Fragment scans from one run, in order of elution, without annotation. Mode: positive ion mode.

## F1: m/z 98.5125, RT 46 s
{"peakList": [[87.0028, 9999], [90.0079, 2800], [86.0059, 2375], [90.9403, 950], [78.0016, 850]]}

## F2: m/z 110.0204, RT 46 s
{"peakList": [[110.0196, 9999], [99.0161, 3271], [87.0057, 3183], [77.9977, 2242], [98.0136, 1521], [96.0108, 1411], [82.9978, 766], [81.9349, 744], [99.0921, 372]]}

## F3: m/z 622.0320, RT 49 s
{"peakList": [[622.0282, 9999], [540.0109, 1821], [331.9527, 1423], [541.0172, 789], [289.9476, 702], [305.9587, 671], [413.9741, 646], [558.0186, 584], [479.0023, 553], [275.9227, 516], [477.9851, 441], [476.0077, 429], [355.9967, 423], [395.9709, 423], [274.9379, 410], [435.9923, 410], [246.0030, 385], [329.9576, 367], [415.9761, 367], [236.0970, 360], [467.2798, 311], [551.9648, 311], [455.9763, 273], [227.9227, 186], [607.7437, 143], [467.9851, 112]]}

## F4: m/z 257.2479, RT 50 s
{"peakList": [[257.2448, 9999], [176.9711, 2181], [214.9246, 2112], [195.1060, 1741], [172.1387, 1671], [103.0704, 1438], [240.7834, 603]]}

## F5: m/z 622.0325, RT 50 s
{"peakList": [[622.0323, 9999], [477.9824, 1152], [558.0229, 961], [411.9792, 927], [269.9502, 865], [248.9807, 661], [287.9505, 654], [274.9308, 600], [414.9634, 559], [475.9979, 539], [331.9559, 532], [413.9854, 511], [265.9439, 491], [353.9586, 470], [457.8438, 470], [540.0199, 470], [575.9498, 450], [457.9785, 443], [371.9620, 436], [439.0447, 429], [352.9492, 395], [296.1500, 388], [330.9312, 388], [245.9841, 361], [228.0270, 348], [270.0013, 341], [467.8051, 341], [393.9637, 334]]}

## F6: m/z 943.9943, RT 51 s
{"peakList": [[943.9991, 9999], [743.4553, 1736], [773.1420, 1503], [602.9344, 1216], [816.4056, 1216], [635.1382, 912], [786.9237, 715], [489.8981, 572]]}

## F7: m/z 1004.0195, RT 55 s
{"peakList": [[943.9929, 9999], [945.0045, 4292], [341.9402, 1535], [260.0679, 1378], [561.2898, 1361], [943.8799, 1012], [650.2361, 489]]}

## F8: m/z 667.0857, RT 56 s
{"peakList": [[622.0310, 9999], [475.9951, 1361], [623.0276, 1155], [274.9436, 751], [540.0037, 601], [393.9707, 546], [558.0197, 522], [622.1470, 522], [248.9190, 506], [292.9196, 467], [477.9861, 459]]}

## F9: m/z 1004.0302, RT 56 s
{"peakList": [[943.9854, 9999], [944.9997, 2003], [945.2795, 1075], [945.9796, 972], [657.9548, 795], [567.1008, 721], [715.9477, 707], [986.0064, 545], [224.9448, 515], [749.7888, 501], [914.6467, 471]]}

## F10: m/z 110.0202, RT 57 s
{"peakList": [[110.0195, 9999], [87.0017, 9257], [90.9038, 6352]]}

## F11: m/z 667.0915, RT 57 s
{"peakList": [[622.0297, 9999], [540.0191, 1482], [623.0229, 1174], [546.1700, 826], [555.0701, 656], [624.0252, 632], [267.9389, 623], [475.9843, 623], [331.9569, 591], [227.9239, 543], [287.9592, 518], [133.0483, 510], [332.9439, 510], [415.9623, 510], [413.9889, 502], [553.2239, 486], [353.0128, 445], [477.9940, 437], [491.2851, 437], [358.9264, 429], [575.0938, 421]]}

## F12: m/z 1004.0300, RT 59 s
{"peakList": [[943.9814, 9999], [944.9713, 2815], [831.8663, 1787], [864.6740, 1426], [906.6399, 1354], [601.7859, 1282], [946.3560, 1191], [943.8019, 1011], [217.0855, 903], [853.9427, 884], [917.1364, 867], [378.8011, 830], [966.2454, 776], [697.0096, 596], [762.9924, 487]]}

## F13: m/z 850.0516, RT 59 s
{"peakList": [[808.0040, 9999], [850.0531, 3886], [699.9429, 1919], [655.9703, 1825], [482.0246, 1730], [370.7811, 1470], [528.7076, 1422], [716.9600, 1398], [226.1042, 1351], [359.9342, 1327], [370.9840, 1327], [228.1171, 1304], [676.9277, 1279], [759.0490, 1279], [675.9971, 1161], [696.9304, 1114], [735.8377, 924], [810.0145, 711], [676.3505, 592], [809.0063, 403]]}

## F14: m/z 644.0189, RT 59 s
{"peakList": [[599.1965, 9999], [474.9500, 7726], [514.8510, 7424], [603.2823, 7424], [621.4724, 7424], [560.6793, 7272], [321.1750, 6363], [529.0426, 6363], [554.9199, 4242], [404.7655, 1666]]}

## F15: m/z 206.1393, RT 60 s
{"peakList": [[206.1360, 9999], [186.9561, 2873], [181.9525, 1857], [163.9381, 1233], [188.1281, 1150], [187.0065, 1090], [102.0508, 1066], [163.1117, 767], [187.8968, 682], [103.8659, 419]]}

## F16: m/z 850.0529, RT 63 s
{"peakList": [[807.9998, 9999], [809.0079, 3066], [808.9590, 2312], [693.6150, 1709], [850.0564, 1507], [584.8441, 1407], [810.0181, 1407], [420.7843, 1332], [678.9465, 1231], [227.9255, 1181], [521.8331, 729], [228.1151, 427]]}

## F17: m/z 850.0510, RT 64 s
{"peakList": [[808.0043, 9999], [545.3113, 1902], [583.9758, 1902], [809.0222, 1703], [226.1006, 1539], [483.9233, 1141], [622.0184, 906], [657.9916, 906], [572.7544, 815], [635.9532, 761], [339.1945, 743], [794.1761, 707], [705.7775, 634], [749.0961, 634], [802.0336, 598]]}

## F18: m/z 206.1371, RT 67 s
{"peakList": [[206.1378, 9999], [186.9548, 1694], [187.9436, 1232], [128.9571, 1000], [158.9620, 789], [186.9806, 747], [153.9104, 737], [170.1152, 684], [189.0162, 547], [113.9621, 537], [188.1311, 316], [145.9350, 189]]}

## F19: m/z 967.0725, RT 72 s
{"peakList": [[922.0104, 9999], [923.0126, 2107], [789.9897, 1027], [677.9735, 892]]}

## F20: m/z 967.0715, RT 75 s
{"peakList": [[922.0078, 9999], [923.0223, 1567], [677.9816, 1036], [789.9878, 784]]}

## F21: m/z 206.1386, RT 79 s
{"peakList": [[206.1402, 9999], [102.0598, 1460], [142.9785, 1426], [188.0272, 1255], [75.0257, 1100], [186.9576, 1083], [145.9275, 1065], [163.9450, 653]]}

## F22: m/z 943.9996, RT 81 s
{"peakList": [[943.9932, 9999], [811.5856, 1105], [567.9623, 976], [581.8639, 921], [751.9135, 884], [707.3083, 405]]}

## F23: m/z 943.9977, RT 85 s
{"peakList": [[943.9993, 9999], [833.2727, 1708], [769.3840, 1163], [686.0780, 1013], [834.3367, 994], [374.8101, 975], [925.6490, 957], [388.0879, 919], [926.3073, 507], [901.4714, 338]]}

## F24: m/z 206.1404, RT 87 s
{"peakList": [[181.9482, 9999], [188.1389, 9066], [102.0550, 7866], [163.9337, 7599], [103.0815, 5466], [112.0775, 4666]]}

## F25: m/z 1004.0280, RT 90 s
{"peakList": [[943.9838, 9999], [944.9919, 3396], [708.9578, 1544], [614.4728, 978], [881.6620, 961], [776.9153, 926], [780.9713, 840], [749.1996, 823], [623.6963, 686], [947.5300, 635], [944.1079, 600], [926.5488, 566], [947.8582, 549]]}

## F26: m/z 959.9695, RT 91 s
{"peakList": [[959.9565, 9999], [459.8300, 1335], [740.6445, 1080], [565.9612, 1002], [818.1702, 884], [741.1863, 864], [456.7417, 845], [617.6396, 707], [879.5845, 648], [880.9254, 648], [662.9842, 511]]}

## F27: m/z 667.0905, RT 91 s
{"peakList": [[622.0270, 9999], [623.0368, 1495], [289.9513, 1078], [478.0013, 936], [621.9571, 693], [246.9269, 668], [295.0228, 601], [229.9556, 568], [557.9952, 560], [329.8554, 543], [349.9642, 535], [245.9321, 518], [506.8148, 518], [395.9265, 501], [622.2136, 485], [504.1641, 476], [287.9461, 468], [540.0041, 468], [421.8919, 460], [590.8047, 435], [617.7935, 418]]}

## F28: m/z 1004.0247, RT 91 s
{"peakList": [[943.9960, 9999], [944.9758, 2132], [226.1158, 1515], [80.9466, 1376], [907.1207, 881], [944.0898, 819], [129.0515, 788], [946.0132, 773], [725.7380, 757], [985.0170, 541], [944.7761, 525], [538.8003, 479]]}

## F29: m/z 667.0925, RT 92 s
{"peakList": [[622.0289, 9999], [624.0311, 1404], [477.9848, 1158], [217.0367, 1025], [540.0023, 953], [311.9610, 871], [330.9337, 820], [455.9895, 809], [623.0308, 799], [478.0218, 768], [457.0035, 758], [247.9056, 707], [588.7333, 697], [625.1036, 635], [331.9528, 625], [622.2921, 574], [622.1382, 564], [623.1074, 543], [599.6342, 533], [621.9639, 512], [622.9891, 482], [476.0025, 471], [340.8024, 441], [623.2818, 410]]}

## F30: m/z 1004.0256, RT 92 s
{"peakList": [[943.9941, 9999], [944.9898, 3003], [83.0209, 1535], [653.7759, 1169], [648.2254, 1152], [907.9006, 1082], [686.7607, 1030], [784.6948, 1012], [656.8729, 977], [906.0264, 960], [946.0023, 942], [642.7013, 628], [913.8609, 628], [881.8929, 593], [721.0673, 436]]}

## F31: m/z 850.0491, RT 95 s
{"peakList": [[850.0480, 9999], [809.0197, 5566], [807.9907, 5517], [705.0117, 2413], [339.9435, 2168], [664.4508, 2093], [254.9676, 1822], [236.9608, 1798], [196.1073, 1675], [230.1276, 1478], [675.9937, 1452], [438.8736, 1305], [648.0952, 1305], [682.5132, 936], [340.1695, 862], [483.8548, 837], [556.7306, 690], [683.8839, 591], [347.3094, 566], [808.2144, 345], [652.3455, 320], [812.3871, 320]]}

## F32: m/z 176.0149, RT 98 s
{"peakList": [[158.0029, 9999], [176.0142, 7021], [106.9924, 1889], [158.9534, 1622], [153.1159, 572]]}

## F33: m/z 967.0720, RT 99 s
{"peakList": [[922.0062, 9999], [923.0062, 2234], [677.9705, 1409], [924.0193, 715], [789.9831, 672], [565.9702, 493]]}

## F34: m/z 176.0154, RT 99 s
{"peakList": [[158.0031, 9999], [176.0154, 3672], [116.9746, 1578], [158.9912, 1168], [106.9905, 911], [158.9591, 860], [150.0160, 719], [107.0938, 668], [128.9477, 411]]}

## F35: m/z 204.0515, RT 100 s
{"peakList": [[204.0486, 9999], [187.0258, 4172], [128.9533, 3034], [132.0631, 1638], [158.0073, 1621], [145.9272, 1466], [137.0052, 1379], [174.1115, 1345], [104.0604, 1276], [186.9665, 1276], [184.9685, 1258], [187.1022, 1120], [181.0148, 983], [188.0201, 948], [155.9809, 914]]}

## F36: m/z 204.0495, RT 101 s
{"peakList": [[187.0207, 9999], [185.0122, 2003], [107.0629, 1825], [114.0546, 1771], [175.1185, 1753], [162.0076, 1736], [186.1161, 1682], [189.0197, 1431], [174.0976, 1055], [145.9282, 1001], [167.0216, 751]]}

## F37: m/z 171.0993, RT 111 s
{"peakList": [[171.0993, 9999], [148.9948, 2130], [130.0162, 1704], [128.9477, 1177], [148.0203, 324]]}

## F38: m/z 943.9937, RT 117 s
{"peakList": [[943.9874, 9999], [726.0854, 1413], [597.6973, 947], [783.9135, 918], [541.8757, 904], [909.8242, 860], [749.1385, 831], [744.6367, 787], [818.2926, 743], [531.8303, 641], [654.7475, 627], [812.2712, 627], [684.8079, 568], [530.0014, 204], [821.1945, 204]]}

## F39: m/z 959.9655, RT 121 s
{"peakList": [[412.8595, 9999], [564.2463, 8668], [864.9291, 8331], [909.5952, 7330], [739.0513, 6110], [906.7871, 5889], [653.2820, 5777], [498.9216, 5556], [446.9606, 5444], [821.6985, 5000], [730.6090, 4222], [621.8237, 1444]]}

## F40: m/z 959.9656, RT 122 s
{"peakList": [[959.9549, 9999], [893.3987, 2019], [335.9902, 1824], [228.1210, 1792], [670.0859, 1694], [713.9313, 1694], [391.0088, 1564], [922.0138, 1433], [695.6750, 1400], [267.1178, 1368], [804.8102, 1172], [827.8651, 1140], [802.8631, 1108], [789.9797, 847], [948.1072, 651]]}

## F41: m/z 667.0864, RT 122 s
{"peakList": [[622.0259, 9999], [415.9756, 1321], [623.0578, 1321], [395.9741, 1160], [374.0444, 1099], [621.9598, 1049], [228.1180, 1025], [392.9948, 987], [395.9221, 938], [315.8451, 914], [622.0938, 901], [229.9159, 790], [565.5546, 778], [302.9084, 753], [603.0334, 728], [457.9849, 704], [435.9838, 691], [439.1989, 630], [588.7521, 482], [604.9518, 482], [540.0029, 432], [248.9184, 420], [599.1130, 407]]}

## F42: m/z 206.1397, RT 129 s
{"peakList": [[206.1405, 9999], [80.9485, 1240], [197.0701, 1184], [170.1194, 1031], [188.1250, 627], [186.9570, 474]]}

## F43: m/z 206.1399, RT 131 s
{"peakList": [[206.1362, 9999], [185.9843, 2102], [76.0752, 1921], [186.9562, 1892], [102.0535, 1411], [186.9285, 1141], [170.1160, 1111], [187.0288, 1081], [119.9496, 751], [188.1233, 345]]}

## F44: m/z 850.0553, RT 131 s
{"peakList": [[808.0078, 9999], [850.0542, 6010], [351.9709, 3986], [555.1884, 2531], [770.1275, 2309], [458.7753, 2215], [471.9524, 2088], [600.4033, 2057], [325.8513, 2025], [587.7545, 1993], [296.9515, 1930], [227.1161, 1836], [789.1820, 1645], [786.6841, 1550], [675.9661, 1329], [566.8609, 1297], [830.8977, 1297], [319.0361, 949], [809.0383, 759], [841.0601, 728], [846.9926, 506]]}

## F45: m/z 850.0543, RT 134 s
{"peakList": [[808.0035, 9999], [850.0572, 3134], [813.1720, 2395], [808.0955, 2320], [845.7374, 2074], [468.7397, 1876], [657.9258, 1728], [228.1115, 1581], [746.6531, 1581], [656.9771, 1482], [809.0106, 1482], [473.9609, 1432], [107.0309, 1407], [521.9833, 1407], [536.6324, 1260], [759.0646, 1260], [762.0657, 1260], [408.0564, 1235], [399.9431, 1086], [490.9653, 1037], [523.9555, 987], [675.9662, 914], [682.3527, 741], [362.9774, 617], [841.3163, 518]]}

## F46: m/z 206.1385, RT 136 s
{"peakList": [[206.1408, 9999], [142.9659, 2047], [145.9455, 2008], [184.9634, 1610], [187.1002, 1590]]}

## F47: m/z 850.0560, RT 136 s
{"peakList": [[808.0046, 9999], [850.0461, 5585], [675.9755, 4855], [656.9951, 3776], [808.9934, 3300], [543.9680, 2475], [566.6226, 2475], [631.9588, 2412], [523.7465, 2348], [563.9684, 2221], [724.3430, 2031], [690.6570, 1936], [451.9537, 1714], [798.1312, 1523], [229.1001, 1492], [478.9042, 1492], [784.7388, 1396], [688.6985, 1365], [751.9703, 1333], [442.1048, 1174], [677.8672, 1047], [641.7233, 1016], [351.9506, 730], [780.6446, 666], [813.5726, 603]]}

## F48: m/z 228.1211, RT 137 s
{"peakList": [[162.9399, 9999], [128.9494, 7833], [99.1250, 7383], [147.9624, 7024], [101.9632, 5945], [132.8912, 5945], [196.0152, 5945], [186.9611, 4954], [204.9621, 4775]]}

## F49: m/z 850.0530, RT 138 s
{"peakList": [[808.0022, 9999], [850.0594, 3232], [813.1846, 2744], [675.9907, 2668], [712.5355, 2406], [547.9902, 2106], [339.9343, 1992], [655.9594, 1992], [228.1221, 1954], [391.9354, 1954], [670.1573, 1954], [808.0903, 1804], [688.9976, 1692], [208.0907, 1654], [236.9659, 1578], [577.8647, 1542], [696.0062, 1542], [507.7922, 1428], [499.7604, 1390], [809.0129, 1354], [432.9304, 1316], [805.9026, 902], [805.4996, 677], [552.2047, 601], [826.4217, 564], [562.9274, 489]]}

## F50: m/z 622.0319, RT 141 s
{"peakList": [[622.0299, 9999], [413.9846, 1094], [539.9978, 685], [290.9339, 668], [413.9552, 656], [352.9471, 593], [335.9672, 553], [186.9687, 541], [600.9260, 478], [393.9915, 455], [401.2681, 455], [274.9343, 438], [558.0049, 414], [329.9582, 403], [415.9491, 403], [439.8816, 392], [245.9347, 386], [451.8858, 386], [292.9304, 380], [385.0805, 380], [291.9174, 374], [393.9640, 340], [421.8609, 340], [222.9591, 334], [254.9232, 334], [476.0061, 328], [525.7817, 322], [272.9378, 299]]}

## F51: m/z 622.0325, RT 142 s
{"peakList": [[622.0289, 9999], [540.0020, 1075], [455.9842, 521], [333.9674, 439], [331.9531, 409], [309.9401, 357], [558.0052, 349], [475.9862, 331], [229.9188, 309], [375.9653, 309], [221.9786, 290], [421.1314, 290], [477.9811, 286], [540.0389, 275], [558.0410, 275], [600.8006, 275], [354.9283, 271], [393.9693, 268], [247.9872, 249], [153.0515, 245], [292.9180, 245], [411.9762, 245], [252.9305, 238], [391.9676, 238], [603.0340, 234], [440.9400, 219], [188.9831, 216], [287.9527, 204]]}

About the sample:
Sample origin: Homo sapiens
Instrument: maXis
Dentition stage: Mixed
Material: saliva
Clinical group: healthy, caries free
Method: C18 reverse phase, ESI positive, maXis
Extract: methanol-water (4:1)
Data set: Children Saliva
Repository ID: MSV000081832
